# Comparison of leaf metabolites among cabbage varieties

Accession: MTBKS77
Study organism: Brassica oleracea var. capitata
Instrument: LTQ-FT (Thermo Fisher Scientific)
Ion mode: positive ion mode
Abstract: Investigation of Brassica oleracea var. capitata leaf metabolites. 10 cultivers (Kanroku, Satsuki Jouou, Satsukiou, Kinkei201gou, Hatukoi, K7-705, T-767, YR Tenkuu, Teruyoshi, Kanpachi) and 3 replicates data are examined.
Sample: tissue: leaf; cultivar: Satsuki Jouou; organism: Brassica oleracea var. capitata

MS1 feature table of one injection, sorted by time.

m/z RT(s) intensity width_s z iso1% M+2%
626.345 3329 1.2e4 11 - - -
308.977 3329 1.1e4 25 - - -
267.946 3329 9.5e3 13 - - -
609.340 3329 7.9e3 16 - - -
625.289 3329 6.8e3 17 - - -
269.948 3331 2.3e4 16 - - -
265.952 3331 1.8e4 24 - - -
1102.636 3331 1.6e4 38 - - -
829.388 3331 1.2e4 6 - - -
265.956 3331 9.4e3 22 - - -
645.265 3331 9.4e3 9 - - -
819.373 3331 7.2e3 27 - - -
265.949 3331 6.9e3 22 - - -
818.397 3333 1.9e4 30 2 105 -
811.941 3334 9.2e3 28 - - -
376.046 3334 5.2e3 27 - - -
834.392 3336 7.8e3 26 - - -
1124.722 3337 1.2e4 24 - - -
810.341 3339 3.7e4 16 2 87 -
312.998 3339 3.5e4 11 - - -
379.039 3339 1.6e4 11 1 29 -
1122.551 3339 9.7e3 13 - - -
609.220 3339 7.6e3 28 - - -
570.827 3340 2.3e4 8 - - -
307.989 3340 2.3e4 19 - - -
309.986 3340 1.6e4 13 - - -
642.276 3340 1.5e4 8 - - -
835.411 3340 1.5e4 24 - - -
223.593 3340 1.1e4 27 - - -
818.435 3340 7.8e3 22 - - -
308.049 3340 6.3e3 13 - - -
818.899 3348 1.3e4 15 - - -
378.030 3348 1.1e4 10 - - -
1335.871 3348 1.0e4 15 - - -
611.277 3350 9.7e3 8 - - -
534.936 3351 1.7e4 9 - - -
1125.612 3351 6.3e3 22 - - -
1114.983 3351 5.5e3 22 - - -
818.461 3361 6.9e3 6 - - -
1218.474 3361 6.3e3 32 - - -
